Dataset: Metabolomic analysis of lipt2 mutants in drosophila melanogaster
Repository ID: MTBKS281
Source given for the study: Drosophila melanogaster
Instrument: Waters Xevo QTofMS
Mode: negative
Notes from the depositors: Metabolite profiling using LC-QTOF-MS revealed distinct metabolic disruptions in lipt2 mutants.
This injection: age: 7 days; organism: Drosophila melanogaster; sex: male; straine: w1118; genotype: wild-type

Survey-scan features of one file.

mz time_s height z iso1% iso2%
116.930 27 5.1e1 - - -
142.975 36 1.6e2 - - -
127.001 36 1.6e2 - - -
132.946 36 4.8e1 - - -
336.973 37 1.7e2 1 10 -
518.926 37 4.1e1 - - -
141.016 38 1.2e3 1 6 -
156.990 38 1.2e3 1 6 8
238.994 38 1.5e2 - - -
352.944 38 1.4e2 - - -
434.949 38 1.3e2 - - -
418.975 38 1.1e2 - - -
320.999 38 1.0e2 - - -
254.969 38 8.3e1 1 6 22
223.019 38 7.9e1 - - -
450.924 38 6.9e1 - - -
516.947 38 6.8e1 - - -
532.925 38 6.7e1 - - -
614.927 38 5.6e1 - - -
336.969 38 1.5e2 - - -
255.110 39 7.1e1 - - -
173.103 40 2.8e2 1 12 -
255.106 40 6.7e1 - - -
236.064 40 1.6e2 1 9 -
252.039 40 9.1e1 - - -
202.026 40 4.7e1 - - -
299.004 40 4.7e1 - - -
203.023 40 4.3e1 - - -
201.026 41 2.2e2 - - -
347.085 41 7.0e1 - - -
331.113 42 6.5e1 - - -
154.061 42 1.1e3 1 8 -
88.041 45 2.6e2 - - -
104.035 45 1.2e2 - - -
339.064 45 8.0e1 - - -
127.053 45 4.3e1 - - -
124.007 46 1.9e3 1 4 6
214.048 46 5.2e2 - - -
145.062 46 5.2e2 1 11 -
284.098 46 7.4e1 - - -
381.110 46 5.6e1 1 21 -
304.072 47 3.2e2 - - -
325.125 47 2.6e2 - - -
268.104 47 2.2e2 1 16 -
239.078 47 1.9e2 - - -
179.055 47 2.1e3 1 8 -
215.033 47 6.7e2 - - -
89.025 47 4.6e2 1 4 -
101.025 47 4.1e2 1 6 -
71.015 47 3.8e2 - - -
113.025 47 3.1e2 - - -
239.075 47 2.2e2 - - -
119.035 47 2.2e2 - - -
143.035 47 1.8e2 1 8 -
118.052 47 1.1e2 - - -
225.062 47 9.2e1 - - -
164.039 48 1.9e2 - - -
344.104 48 1.9e2 - - -
149.047 48 6.4e1 - - -
556.168 49 9.0e1 - - -
151.061 49 5.1e1 - - -
376.100 49 2.3e3 - - -
161.045 49 3.1e2 1 10 -
753.207 49 2.0e2 - - -
466.125 49 1.5e2 - - -
506.153 49 4.8e1 - - -
718.218 50 7.8e2 1 31 -
341.109 50 5.2e2 1 12 -
683.222 50 1.5e2 1 26 -
401.130 50 1.4e2 - - -
379.086 50 9.4e1 - - -
387.118 50 6.2e1 - - -
114.056 51 7.7e2 1 4 -
456.174 51 1.6e2 - - -
880.269 51 1.2e2 - - -
294.118 51 1.2e2 - - -
845.280 51 5.5e1 - - -
242.082 52 1.5e2 1 15 -
559.168 52 5.2e1 - - -
482.126 52 5.2e1 - - -
503.162 52 3.1e2 1 21 -
665.216 52 3.0e2 1 24 -
563.183 52 2.9e2 - - -
725.233 52 1.4e2 1 33 10
644.183 52 1.0e2 1 31 -
549.168 52 8.0e1 - - -
827.253 52 5.7e1 - - -
746.245 52 5.3e1 1 28 -
539.142 53 2.5e2 - - -
140.012 53 2.3e2 - - -
168.043 53 1.7e2 - - -
541.137 53 8.9e1 1 25 -
701.189 54 7.7e1 - - -
116.072 55 6.7e1 - - -
201.025 55 6.3e1 1 23 -
141.017 56 1.6e2 - - -
142.974 59 5.0e1 - - -
152.083 60 2.1e2 - - -
242.082 60 5.0e1 - - -
188.060 60 4.9e1 - - -
